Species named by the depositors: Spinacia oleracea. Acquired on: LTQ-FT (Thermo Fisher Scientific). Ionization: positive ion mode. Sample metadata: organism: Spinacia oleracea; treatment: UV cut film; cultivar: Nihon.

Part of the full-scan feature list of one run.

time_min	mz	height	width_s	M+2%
20.44	793.189	2.7e4	11	-
20.44	1019.673	2.2e4	13	-
20.44	549.981	1.8e4	7	-
20.44	1124.687	1.3e4	42	-
20.44	706.624	1.2e4	13	-
20.44	595.895	8.3e3	20	-
20.44	829.651	8.1e3	13	-
20.47	789.782	2.2e4	19	-
20.47	549.596	1.9e4	13	-
20.47	1382.081	1.8e4	17	-
20.47	874.125	1.7e4	7	-
20.47	425.276	1.4e4	42	-
20.47	649.156	1.4e4	19	-
20.47	215.843	9.9e3	9	-
20.47	368.573	9.1e3	25	-
20.47	551.854	8.0e3	26	-
20.47	649.323	7.6e3	7	-
20.50	1141.329	2.0e4	8	-
20.50	614.270	2.0e4	19	-
20.50	697.294	1.3e4	8	-
20.50	460.715	1.3e4	36	-
20.50	893.467	1.1e4	11	-
20.50	1019.529	7.7e3	15	-
20.53	893.093	2.3e4	10	-
20.53	308.001	1.1e4	38	-
20.56	696.309	2.9e4	8	-
20.56	394.899	1.4e4	21	-
20.56	679.283	1.0e4	8	-
20.56	595.228	9.2e3	16	-
20.59	668.278	2.6e4	8	-
20.59	607.204	1.5e4	10	-
20.59	469.355	1.2e4	8	-
20.63	691.044	2.6e4	14	-
20.63	614.264	2.5e4	16	-
20.63	789.767	2.0e4	21	-
20.63	536.272	9.0e3	10	-
20.66	589.193	2.9e4	10	-
20.66	347.077	2.9e4	8	-
20.66	269.139	1.5e4	8	-
20.66	1211.531	1.5e4	10	-
20.66	820.255	1.2e4	8	-
20.66	825.212	1.2e4	6	-
20.66	381.036	1.1e4	65	-
20.66	1411.506	1.1e4	10	-
20.66	610.213	1.1e4	21	-
20.66	541.282	8.7e3	15	-
20.66	378.030	7.9e3	34	-
20.69	552.859	2.0e4	10	-
20.69	841.184	1.4e4	8	-
20.69	394.906	1.4e4	15	-
20.69	266.233	8.4e3	42	-
20.69	1078.751	7.7e3	17	-
20.73	614.298	2.3e4	27	-
20.73	552.868	1.9e4	23	-
20.73	754.258	1.9e4	8	-
20.73	1249.410	1.7e4	9	-
20.73	714.172	1.7e4	11	-
20.73	425.282	1.5e4	25	-
20.73	649.705	1.5e4	8	-
20.73	1078.828	1.3e4	10	-
20.73	460.722	1.3e4	11	-
20.73	1078.965	1.2e4	9	-
20.73	425.288	1.1e4	21	-
20.76	691.095	2.6e4	6	-
20.76	857.276	1.7e4	7	-
20.76	1079.038	1.6e4	7	-
20.76	502.618	1.5e4	7	-
20.76	425.293	1.3e4	7	-
20.76	394.915	1.3e4	7	-
20.76	1138.502	1.1e4	9	-
20.76	1161.726	1.1e4	9	-
20.76	1258.379	1.1e4	7	-
20.76	1161.657	7.3e3	10	-
20.79	691.084	2.4e4	23	-
20.79	236.184	2.3e4	15	-
20.79	1265.445	1.8e4	7	-
20.79	308.001	7.6e3	17	-
20.82	642.241	2.4e4	8	-
20.85	1161.504	8.8e3	15	-
20.88	1141.329	2.6e4	8	-
20.88	643.370	2.4e4	8	-
20.88	982.699	1.3e4	10	-
20.88	810.889	1.2e4	33	-
20.92	691.061	2.5e4	26	-
20.92	614.277	2.1e4	22	-
20.92	789.780	1.7e4	6	-
20.92	469.355	9.6e3	26	-
20.98	981.815	2.9e4	14	-
20.98	1047.135	2.7e4	12	-
20.98	924.118	2.3e4	10	-
20.98	924.240	2.1e4	12	-
20.98	591.172	1.9e4	8	-
20.98	1047.936	1.7e4	8	-
20.98	1208.614	1.5e4	14	-
20.98	670.294	1.2e4	8	-
20.98	1208.071	1.2e4	8	-
20.98	924.055	1.1e4	14	-
20.98	1309.168	1.0e4	8	-
20.98	519.245	9.0e3	8	-
20.98	982.996	8.9e3	16	-
21.02	1208.541	3.0e4	8	-
21.02	982.005	2.9e4	10	-
21.02	981.877	2.9e4	8	-
21.02	1047.592	2.8e4	10	-
21.02	1122.365	2.8e4	8	-
21.02	614.287	2.7e4	14	-
21.02	1047.672	2.5e4	12	-
21.02	1208.234	2.4e4	10	-
21.02	924.298	2.3e4	8	-
21.02	1208.466	2.2e4	8	-
21.02	1121.926	1.8e4	8	-
21.02	1208.308	1.7e4	10	-
21.02	982.376	1.6e4	16	-
21.02	873.226	1.6e4	8	-
21.02	873.002	1.6e4	8	-
21.02	1382.099	1.5e4	14	-
21.02	1122.578	1.4e4	16	-
21.02	541.282	1.3e4	12	-
21.02	872.945	1.3e4	12	-
21.02	924.649	1.2e4	10	-
21.02	1122.647	1.2e4	16	-
21.02	1123.432	1.0e4	8	-
21.02	925.531	9.5e3	20	-
21.02	1309.247	8.7e3	10	-
21.05	350.117	2.4e4	83	-
21.05	445.135	2.3e4	10	-
21.05	552.854	2.2e4	22	-
21.05	1122.006	2.1e4	10	-
21.05	873.051	1.5e4	12	-
21.05	1208.696	1.3e4	12	-
21.05	368.574	1.2e4	20	-
21.05	873.167	9.9e3	10	-
21.05	1047.793	9.4e3	16	-
21.05	833.237	8.1e3	16	-
21.08	1047.198	2.8e4	16	-
21.08	786.284	2.6e4	6	-
21.08	982.251	2.2e4	12	-
21.08	502.595	1.5e4	24	-
21.08	950.333	1.4e4	14	-
21.08	921.405	1.4e4	28	-
21.08	394.899	1.4e4	24	-
21.08	425.275	1.4e4	24	-
21.08	394.889	1.0e4	22	-
21.08	425.264	9.9e3	42	-
21.12	423.214	3.0e4	8	-
21.12	924.183	1.4e4	10	-
21.12	308.001	1.2e4	26	-
21.12	1078.812	8.5e3	22	-
21.15	681.358	1.7e4	12	-
21.15	743.297	1.4e4	12	-
21.15	368.556	9.1e3	18	-
21.15	551.854	8.2e3	72	-
21.18	656.220	1.3e4	20	-
21.18	484.185	1.2e4	8	-
21.18	266.233	9.2e3	12	-
21.18	817.124	9.2e3	10	-
21.18	681.190	8.2e3	34	-
21.22	236.184	2.1e4	16	-
21.22	1202.390	1.8e4	10	-
21.22	817.426	9.7e3	20	-
21.22	519.244	9.3e3	10	-
21.25	884.649	2.0e4	8	-
21.25	1382.027	1.5e4	26	-
21.25	769.278	1.4e4	8	-
21.25	817.326	1.2e4	16	-
21.28	708.273	2.1e4	8	-
21.28	614.245	1.6e4	30	-
21.28	1103.705	1.6e4	136	-
21.28	552.820	1.6e4	6	-
21.28	396.209	1.5e4	8	-
21.28	394.875	1.3e4	8	-
21.28	743.116	1.2e4	20	-
21.28	889.228	1.2e4	8	-
21.28	817.225	1.2e4	22	-
21.28	460.696	1.1e4	30	-
21.28	425.250	1.1e4	8	-
21.28	905.336	1.1e4	12	-
21.28	502.564	1.1e4	14	-
21.28	460.687	1.0e4	6	-
21.28	368.550	8.7e3	10	-
21.31	593.245	2.3e4	8	-
21.31	614.255	2.1e4	18	-
21.31	958.444	1.7e4	14	-
21.31	789.753	1.6e4	26	-
21.31	394.882	1.5e4	10	-
21.31	395.192	1.4e4	8	-
21.31	502.576	1.4e4	34	-
21.31	743.388	1.0e4	20	-
21.31	1008.010	1.0e4	8	-
21.31	817.525	9.6e3	22	-
21.31	610.271	9.5e3	20	-
21.31	381.036	8.5e3	22	-
21.31	870.268	7.5e3	8	-
21.34	691.037	2.2e4	20	-
21.34	425.257	1.3e4	16	-
21.34	502.580	1.3e4	18	-
21.34	743.208	1.1e4	16	-
21.34	308.001	9.9e3	24	-
21.34	443.119	8.9e3	6	-
21.34	312.125	7.9e3	12	-
21.38	614.265	2.3e4	28	-
21.38	394.890	1.6e4	24	-
21.38	681.441	1.4e4	22	-
21.38	502.585	1.4e4	32	-
21.38	460.704	1.4e4	40	-
21.38	921.381	1.3e4	24	-
21.38	1105.649	1.3e4	12	-
21.38	368.564	1.1e4	14	-
21.38	671.365	7.4e3	22	-
21.38	803.206	7.4e3	8	-
21.41	493.192	2.3e4	8	-
21.41	552.841	2.0e4	24	-
21.45	1009.286	1.3e4	8	-
21.45	266.233	7.7e3	12	-
21.45	1199.830	7.5e3	6	-
21.48	1273.313	2.7e4	8	-
21.51	787.195	2.3e4	8	-
21.51	691.061	2.0e4	16	-
21.51	656.220	1.2e4	8	-
21.51	621.183	7.9e3	10	-
21.54	666.262	3.0e4	10	-
21.54	266.233	9.8e3	18	-
21.54	509.093	8.9e3	10	-
21.58	789.795	1.7e4	8	-
21.58	460.720	1.2e4	14	-
21.58	425.279	1.2e4	14	-
21.58	1303.324	1.1e4	10	-
21.58	318.125	9.0e3	8	-
21.58	368.576	8.3e3	14	-
21.61	614.284	2.1e4	18	-
21.61	668.278	1.7e4	6	-
21.61	655.200	1.6e4	12	-
21.61	218.103	1.5e4	8	-
21.61	308.001	9.2e3	10	-
21.61	1140.659	7.5e3	34	-
21.61	345.532	7.4e3	24	-
21.68	614.273	2.6e4	54	-
21.68	552.846	2.4e4	22	-
21.68	803.205	1.9e4	10	-
21.68	425.271	1.6e4	12	-
21.68	460.707	1.4e4	18	-
21.68	1059.494	1.2e4	8	-
21.72	502.590	1.8e4	46	-
21.72	394.893	1.6e4	20	-
21.72	368.571	1.2e4	42	-
21.75	691.049	2.6e4	46	-
21.75	540.948	2.3e4	20	-
21.75	1382.068	1.5e4	28	-
21.75	425.267	1.5e4	26	-
21.75	975.396	1.4e4	6	-
21.75	1009.286	1.1e4	8	-
21.75	855.332	9.4e3	54	-
21.75	591.172	9.0e3	10	-
21.75	378.030	7.4e3	18	-
21.79	614.263	2.3e4	12	-
21.79	1133.460	2.2e4	6	-
21.79	1105.650	1.3e4	16	-
21.79	656.220	9.7e3	10	-
21.82	236.184	2.0e4	24	-
21.82	785.252	1.7e4	8	-
21.82	309.998	1.2e4	88	-
21.82	1072.504	1.1e4	8	-
21.82	266.233	7.9e3	21	-
21.85	994.439	2.6e4	8	-
21.92	833.216	2.6e4	8	-
21.92	691.094	1.5e4	15	-
21.95	614.296	2.9e4	11	-
21.95	552.867	2.4e4	11	-
21.95	965.180	1.9e4	10	-
21.95	872.284	1.9e4	10	-
21.95	394.906	1.8e4	12	-
21.95	502.607	1.7e4	10	-
21.95	1137.473	1.7e4	7	-
21.95	614.305	1.4e4	10	-
21.95	425.284	1.4e4	10	-
21.95	249.206	9.4e3	19	-
21.95	425.291	9.0e3	15	-
21.98	347.077	1.6e4	11	-
21.98	394.896	1.5e4	25	-
21.98	709.139	9.0e3	7	-
21.98	958.385	7.4e3	7	-
22.01	691.066	2.8e4	15	-
22.01	614.283	2.8e4	15	-
22.01	789.783	2.4e4	19	-
22.01	552.857	2.3e4	17	-
22.01	1105.673	2.0e4	50	-
22.01	502.597	2.0e4	19	-
22.01	1382.082	1.8e4	26	-
22.01	1279.462	1.8e4	7	-
22.01	921.407	1.7e4	42	-
22.01	425.269	1.5e4	25	-
22.01	1277.902	1.4e4	7	-
22.01	460.713	1.4e4	23	-
22.01	308.001	1.2e4	31	-
22.01	671.146	1.1e4	7	-
22.01	1145.508	9.5e3	10	-
22.01	693.166	9.2e3	11	-
22.04	610.273	2.8e4	8	-
22.04	1120.734	2.5e4	15	-
22.04	431.192	2.2e4	8	-
22.04	1029.435	2.0e4	8	-
22.04	394.900	1.9e4	17	-
22.04	1235.116	1.9e4	6	-
22.04	425.276	1.8e4	19	-
22.04	460.716	1.7e4	9	-
22.04	368.574	1.6e4	15	-
22.04	1234.517	1.4e4	8	-
22.04	269.139	1.1e4	6	-
22.08	425.093	2.3e4	10	-
22.08	1135.036	2.0e4	8	-
22.08	1257.512	1.9e4	8	-
22.08	1028.933	1.7e4	10	-
22.08	1135.535	1.3e4	11	-
22.08	687.191	1.1e4	10	-
22.08	667.247	9.6e3	8	-
22.08	671.218	9.1e3	6	-
22.11	812.422	1.4e4	13	-
22.14	492.245	1.2e4	6	-
22.17	469.175	1.3e4	8	-
22.21	1139.657	1.2e4	79	-
22.24	691.036	2.1e4	10	-
22.24	614.259	2.0e4	14	-
22.24	789.752	1.7e4	22	-
22.24	639.205	1.4e4	10	-
22.24	394.886	1.4e4	14	-
22.24	425.261	1.3e4	22	-
22.24	308.001	1.3e4	38	-
22.24	921.373	1.2e4	16	-
22.24	1382.027	1.2e4	20	-
22.24	919.252	1.0e4	8	-
22.27	1201.385	2.2e4	8	-
22.27	552.834	1.7e4	22	-
22.27	394.881	1.1e4	8	-
22.27	425.256	1.1e4	12	-
22.27	502.573	1.1e4	16	-
22.31	1215.401	2.9e4	8	-
22.31	552.826	1.0e4	16	-
22.31	460.700	9.6e3	20	-
22.34	631.225	2.6e4	10	-
22.34	672.251	1.3e4	10	-
22.34	691.022	1.0e4	18	-
22.37	519.245	2.4e4	6	-
22.37	1071.395	1.6e4	10	-
22.37	502.594	1.0e4	12	-
22.37	818.413	9.0e3	32	-
22.41	789.791	1.0e4	12	-
22.44	771.272	2.7e4	14	-
22.44	541.282	1.3e4	59	-
22.48	919.253	2.8e4	8	-
22.48	966.293	1.1e4	14	-
22.48	381.036	1.0e4	60	-
22.48	425.277	8.4e3	18	-
22.48	378.030	7.3e3	24	-
22.51	394.888	1.3e4	45	-
22.51	839.336	7.9e3	8	-
22.54	789.768	1.8e4	37	-
22.54	614.284	1.3e4	28	-
22.54	551.854	7.4e3	51	-
22.57	691.068	1.4e4	34	-
22.61	266.233	8.3e3	20	-
22.67	691.054	2.3e4	21	-
22.67	847.231	2.1e4	10	-
22.67	789.774	1.8e4	10	-
22.67	921.397	1.6e4	21	-
22.67	425.270	1.4e4	18	-
22.67	1382.069	1.4e4	24	-
22.67	460.708	1.2e4	20	-
22.67	407.192	8.6e3	8	-
22.71	921.383	1.5e4	59	-
22.71	460.702	1.4e4	30	-
22.71	308.117	1.4e4	8	-
22.71	368.561	8.8e3	20	-
22.71	1001.256	7.9e3	10	-
22.74	394.895	1.4e4	28	-
22.74	1141.274	1.0e4	12	-
22.78	540.948	2.8e4	48	-
22.78	633.240	2.2e4	10	-
22.78	503.250	1.6e4	8	-
22.78	552.856	1.3e4	30	-
22.78	469.354	1.2e4	79	-
22.78	460.715	1.0e4	30	-
22.78	502.597	1.0e4	35	-
22.81	520.276	1.5e4	8	-
22.81	932.321	1.1e4	14	-
22.84	552.838	2.0e4	37	-
22.84	1105.509	1.9e4	7	-
22.84	394.890	1.6e4	15	-
22.84	502.582	1.5e4	23	-
22.84	368.565	1.2e4	59	-
22.87	429.176	2.4e4	7	-
22.90	641.172	1.6e4	7	-
22.90	1215.402	8.3e3	9	-
22.93	614.240	2.7e4	15	-
22.93	691.022	2.6e4	7	-
22.93	935.248	2.1e4	7	-
22.93	552.818	2.0e4	15	-
22.93	789.729	1.8e4	17	-
22.93	394.874	1.6e4	15	-
22.93	425.247	1.5e4	25	-
22.93	1382.012	1.5e4	19	-
